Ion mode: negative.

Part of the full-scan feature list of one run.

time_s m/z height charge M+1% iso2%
159 116.925 1.8e1 - - -
160 316.067 2.1e1 - - -
160 470.962 6.1e0 - - -
160 190.923 4.1e0 - - -
161 178.973 7.1e0 - - -
161 113.020 3.0e0 - - -
161 376.042 2.3e1 - - -
161 388.032 1.3e1 - - -
161 548.968 1.0e1 - - -
161 159.895 4.1e0 - - -
161 682.083 3.0e0 - - -
162 609.973 2.0e0 - - -
162 493.980 2.0e0 - - -
163 475.964 2.0e0 - - -
163 162.983 1.1e1 - - -
163 157.921 2.0e0 - - -
164 728.182 1.4e1 - - -
164 115.914 6.1e0 - - -
165 104.933 4.1e0 - - -
166 279.944 2.2e1 - - -
166 116.926 1.7e1 - - -
166 295.995 1.5e1 - - -
166 419.013 6.1e0 - - -
167 190.963 2.0e0 - - -
168 152.910 3.0e0 - - -
168 174.867 3.0e0 - - -
170 102.944 1.2e1 - - -
170 402.025 8.1e0 - - -
170 134.866 7.1e0 - - -
171 156.887 5.0e0 - - -
171 359.096 2.7e1 - - -
171 373.038 1.1e1 - - -
171 230.859 3.0e0 - - -
172 628.952 2.1e1 - - -
173 416.079 2.0e1 - - -
173 399.993 1.5e1 - - -
173 226.867 1.4e1 - - -
173 446.072 2.4e1 - - -
174 116.926 1.7e1 - - -
174 102.947 1.7e1 - - -
174 306.063 4.1e0 - - -
175 206.970 1.6e1 - - -
175 146.938 1.1e1 - - -
175 160.897 3.6e0 - - -
176 412.038 8.1e0 - - -
178 1013.222 1.0e1 - - -
178 179.878 4.1e0 - - -
178 152.890 1.7e1 - - -
178 507.953 9.1e0 - - -
179 274.986 2.6e1 - - -
179 186.858 6.1e0 - - -
179 438.965 2.7e1 - - -
179 390.820 4.1e0 - - -
180 175.972 4.1e0 - - -
181 355.109 1.3e1 - - -
182 162.978 9.1e0 - - -
182 218.861 4.1e0 - - -
183 102.952 1.4e1 - - -
183 146.937 1.2e1 - - -
183 479.099 5.1e0 - - -
184 116.927 2.1e1 - - -
184 206.976 1.5e1 - - -
185 374.026 4.1e0 - - -
185 142.931 2.0e0 - - -
185 180.891 3.0e0 - - -
186 102.946 2.1e1 - - -
186 118.986 9.1e0 - - -
186 103.916 8.6e0 - - -
186 115.917 5.0e0 - - -
187 612.126 5.1e0 - - -
187 104.924 3.0e0 - - -
187 361.110 1.6e1 - - -
188 229.015 5.1e0 - - -
188 424.039 3.9e1 - - -
188 372.037 3.7e1 - - -
188 384.090 1.2e1 - - -
188 516.952 6.1e0 - - -
189 152.892 1.4e1 - - -
189 511.077 1.0e1 - - -
189 393.100 4.0e1 - - -
189 374.040 9.1e0 - - -
189 643.228 3.5e0 - - -
190 278.976 2.8e1 - - -
190 378.057 2.3e1 - - -
190 113.020 6.1e0 - - -
190 112.985 4.1e0 - - -
190 119.034 7.1e0 - - -
192 145.932 4.1e0 - - -
192 108.020 2.6e1 - - -
192 109.027 2.4e1 - - -
192 337.967 1.4e1 - - -
193 409.923 2.4e1 - - -
193 498.112 9.5e0 - - -
194 385.109 2.6e1 - - -
194 102.947 1.9e1 - - -
195 620.020 5.1e0 - - -
196 134.985 1.2e1 - - -
196 193.046 1.5e1 - - -
196 385.118 8.1e0 - - -
196 162.887 7.1e0 - - -
197 162.981 1.3e1 - - -
197 173.873 6.1e0 - - -
198 486.029 1.8e1 - - -
198 206.973 1.4e1 - - -
198 1092.301 7.1e0 - - -
198 737.161 5.1e0 - - -
199 654.139 3.6e1 - - -
199 784.131 1.7e1 - - -
199 134.988 9.6e0 - - -
199 358.032 4.1e0 - - -
200 145.927 9.2e0 - - -
201 386.049 1.3e1 - - -
201 134.859 5.1e0 - - -
202 162.885 6.1e0 - - -
203 1036.119 3.8e1 - - -
203 1138.068 3.5e1 - - -
203 194.924 3.3e1 - - -
203 226.872 2.3e1 - - -
204 1490.179 4.0e1 - - -
204 478.065 2.9e1 - - -
204 116.926 2.6e1 - - -
204 980.089 2.5e1 - - -
204 345.911 2.4e1 - - -
204 179.883 1.7e1 - - -
204 115.923 1.6e1 - - -
204 168.885 1.5e1 - - -
204 1091.040 3.8e1 - - -
204 274.987 3.7e1 - - -
204 448.541 1.5e1 - - -
205 1397.059 3.8e1 - - -
205 445.022 3.6e1 - - -
205 331.998 1.4e1 - - -
205 453.040 4.0e1 - - -
205 247.840 1.3e1 - - -
205 568.971 1.3e1 - - -
206 517.970 2.9e1 - - -
208 117.925 3.0e0 - - -
211 102.951 1.3e1 - - -
211 115.922 7.1e0 - - -
211 223.063 1.3e1 - - -
211 145.927 5.1e0 - - -
212 103.922 1.1e1 - - -
212 145.922 6.1e0 - - -
214 448.047 3.7e1 - - -
214 162.979 1.2e1 - - -
214 771.187 6.1e0 - - -
214 146.934 1.2e1 - - -
214 218.860 4.1e0 - - -
215 102.947 2.2e1 - - -
216 446.087 1.6e1 - - -
216 115.919 6.1e0 - - -
216 784.139 1.4e1 - - -
217 901.248 1.8e1 - - -
217 550.263 1.2e1 - - -
217 537.118 2.0e1 - - -
217 551.176 6.1e0 - - -
218 206.968 1.7e1 - - -
219 315.024 2.6e1 - - -
219 117.923 6.1e0 - - -
219 1154.278 3.0e0 - - -
220 480.067 2.6e1 - - -
221 173.867 6.1e0 - - -
222 493.104 1.4e1 - - -
223 162.985 1.6e1 - - -
223 134.989 1.0e1 - - -
224 206.974 1.4e1 - - -
224 190.925 9.1e0 - - -
224 118.991 8.1e0 - - -
224 841.126 2.4e1 - - -
224 117.931 4.1e0 - - -
225 593.135 3.1e1 - - -
225 446.105 1.1e1 - - -
225 843.157 6.4e0 - - -
225 100.935 3.0e0 - - -
225 763.166 2.8e1 - - -
225 1087.299 2.6e1 - - -
225 784.116 1.7e1 - - -
225 743.208 1.3e1 - - -
225 554.065 5.1e0 - - -
226 259.080 1.9e1 - - -
226 560.887 1.2e1 - - -
226 415.032 1.2e1 - - -
226 101.022 1.1e1 - - -
226 867.087 9.1e0 - - -
226 146.936 9.0e0 - - -
226 161.040 2.3e1 - - -
226 183.014 1.7e1 - - -
227 515.155 1.6e1 - - -
227 183.011 1.5e1 - - -
228 516.013 5.1e0 - - -
228 134.985 9.1e0 - - -
229 584.186 6.1e0 - - -
230 447.042 3.5e1 - - -
230 511.959 2.0e1 - - -
230 372.041 1.7e1 - - -
230 733.255 1.2e1 - - -
230 117.926 7.1e0 - - -
230 526.042 3.9e1 - - -
230 191.031 3.5e1 - - -
230 629.976 3.1e1 - - -
230 367.093 2.5e1 - - -
230 455.076 2.0e1 - - -
230 784.131 1.1e1 - - -
230 855.186 1.0e1 - - -
231 453.084 3.7e1 - - -
231 427.097 3.5e1 - - -
231 758.133 2.0e1 - - -
231 535.963 1.3e1 - - -
231 858.136 1.4e1 - - -
233 593.143 2.7e1 - - -
233 433.195 2.5e1 - - -
233 365.043 1.4e1 - - -
233 757.159 1.2e1 - - -
233 103.922 8.1e0 - - -
235 515.013 1.7e1 - - -
235 1010.046 3.3e1 - - -
235 713.099 2.1e1 - - -
235 695.108 1.7e1 - - -
235 532.985 1.6e1 - - -
235 372.047 1.2e1 - - -
236 877.142 3.3e1 - - -
236 507.035 3.3e1 - - -
236 652.126 2.0e1 - - -
236 661.117 2.8e1 - - -
236 862.161 2.2e1 - - -
236 1029.233 1.6e1 - - -
237 652.108 2.5e1 - - -
237 183.009 1.5e1 - - -
237 650.081 2.5e1 - - -
238 447.051 2.0e1 - - -
238 422.055 1.9e1 - - -
238 916.074 1.9e1 - - -
239 607.157 1.3e1 - - -
239 438.021 1.1e1 - - -
239 784.121 7.1e0 - - -
239 325.087 3.6e1 - - -
239 531.044 2.6e1 - - -
239 191.027 2.5e1 - - -
239 428.008 1.4e1 - - -
239 624.187 1.1e1 - - -
240 116.926 3.5e1 - - -
240 565.166 1.2e1 - - -
241 827.281 2.4e1 - - -
241 423.148 2.2e1 - - -
241 100.927 7.1e0 - - -
242 390.117 2.1e1 - - -
242 447.041 1.9e1 - - -
242 422.157 2.0e1 - - -
242 101.024 1.3e1 - - -
243 991.340 3.7e1 - - -
243 355.099 3.2e1 - - -
243 1007.339 1.6e1 - - -
243 117.927 7.1e0 - - -
244 811.282 2.1e1 - - -
244 145.929 1.0e1 - - -
245 183.012 1.8e1 - - -
246 102.948 2.0e1 - - -
247 355.081 5.1e0 - - -
247 217.855 4.4e0 - - -
248 206.971 1.9e1 - - -
248 492.097 1.2e1 - - -
248 161.049 4.1e0 - - -
249 433.198 3.7e1 - - -
249 134.986 1.2e1 - - -
249 648.666 4.1e1 - - -
250 1342.319 3.1e1 - - -
250 581.178 1.3e1 - - -
250 567.130 1.0e1 - - -
250 118.992 8.1e0 - - -
251 675.091 5.1e0 - - -
252 533.156 2.7e1 - - -
252 784.143 8.1e0 - - -
252 162.885 5.1e0 - - -
253 481.054 9.1e0 - - -
253 103.918 8.1e0 - - -
253 118.991 5.1e0 - - -
254 301.117 1.3e1 - - -
254 162.980 1.2e1 - - -
254 112.987 6.5e0 - - -
254 519.138 1.2e1 - - -
255 591.250 3.7e1 - - -
255 206.976 1.2e1 - - -
255 664.192 6.1e0 - - -
256 596.141 3.0e1 - - -
256 447.061 1.3e1 - - -
256 646.058 4.1e1 - - -
256 501.005 1.6e1 - - -
256 323.084 1.3e1 - - -
256 649.214 3.1e0 - - -
257 797.289 5.1e0 - - -
257 335.040 2.2e1 - - -
257 113.023 1.4e1 - - -
257 492.103 1.1e1 - - -
258 161.041 2.1e1 - - -
258 206.967 1.8e1 - - -
258 112.982 7.1e0 - - -
259 582.180 1.7e1 - - -
260 680.105 7.1e0 - - -
260 623.147 3.8e1 - - -
260 103.919 8.1e0 - - -
261 102.946 2.1e1 - - -
261 116.925 2.9e1 - - -
261 739.201 2.8e1 - - -
261 944.339 2.3e1 - - -
261 433.192 6.1e0 - - -
262 739.185 1.9e1 - - -
262 591.160 3.6e1 - - -
263 134.984 1.6e1 - - -
263 112.984 1.1e1 - - -
264 361.161 2.6e1 - - -
264 431.184 2.3e1 - - -
264 813.311 1.6e1 - - -
264 959.341 8.3e0 - - -
265 162.983 1.2e1 - - -
265 510.191 3.0e1 - - -
265 115.923 6.1e0 - - -
265 100.936 5.0e0 - - -
266 581.177 1.8e1 - - -
266 145.929 1.1e1 - - -
266 329.138 3.7e1 - - -
267 178.975 1.2e1 - - -
267 206.970 1.6e1 - - -
268 829.298 3.8e1 - - -
268 101.938 1.1e1 - - -
268 118.993 8.1e0 - - -
268 973.319 9.1e0 - - -
269 633.248 2.7e1 - - -
270 116.927 3.8e1 - - -
270 115.920 1.0e1 - - -
271 223.095 3.1e1 - - -
271 386.140 1.2e1 - - -
271 445.824 9.1e0 - - -
271 475.036 7.1e0 - - -
272 950.059 1.9e1 - - -
272 223.995 1.1e1 - - -
272 565.970 9.1e0 - - -
272 587.216 9.1e0 - - -
273 512.039 3.5e1 - - -
275 102.948 2.1e1 - - -
275 162.983 1.2e1 - - -
275 134.990 1.2e1 - - -
276 112.983 4.3e0 - - -
276 190.923 4.1e0 - - -
276 963.323 4.1e0 - - -
277 861.305 1.9e1 - - -
277 645.126 1.3e1 - - -
277 630.051 1.8e1 - - -
277 103.916 1.0e1 - - -
277 974.306 7.1e0 - - -
278 907.283 1.9e1 - - -
278 685.081 4.1e0 - - -
278 138.011 4.1e0 - - -
280 992.379 1.0e1 - - -
280 118.993 7.1e0 - - -
280 568.183 6.4e0 - - -
280 134.987 1.1e1 - - -
280 147.889 5.1e0 - - -
280 112.979 4.1e0 - - -
281 957.307 5.1e0 - - -
281 575.105 1.6e1 - - -
281 162.981 1.3e1 - - -
282 480.065 3.0e0 - - -
283 102.950 2.0e1 - - -
283 782.297 2.9e1 - - -
283 183.016 1.4e1 - - -
284 161.045 1.7e1 - - -
284 113.019 7.1e0 - - -
285 143.029 4.1e0 - - -
286 125.874 1.1e1 - - -
287 117.927 1.1e1 - - -
287 539.337 1.6e1 - - -
288 761.219 5.3e0 - - -
288 562.050 2.5e1 - - -
288 134.979 1.4e1 - - -
288 146.937 1.2e1 - - -
289 193.043 3.1e1 - - -
289 102.947 2.0e1 - - -
289 463.134 1.5e1 - - -
289 100.929 8.0e0 - - -
289 505.122 1.8e1 - - -
289 206.971 1.7e1 - - -
289 195.062 1.4e1 - - -
290 101.938 6.1e0 - - -
291 162.981 1.2e1 - - -
292 193.046 4.0e1 - - -
292 506.112 8.1e0 - - -
293 481.994 2.3e1 - - -
293 155.106 1.5e1 - - -
293 566.174 1.2e1 - - -
293 194.045 1.1e1 - - -
293 770.027 2.5e1 - - -
293 849.973 1.5e1 - - -
294 238.048 3.2e1 - - -
294 1466.125 3.0e1 - - -
294 831.985 2.2e1 - - -
294 769.023 2.0e1 - - -
294 390.113 2.0e1 - - -
294 135.044 1.7e1 - - -
294 207.023 3.8e1 - - -
294 738.051 3.5e1 - - -
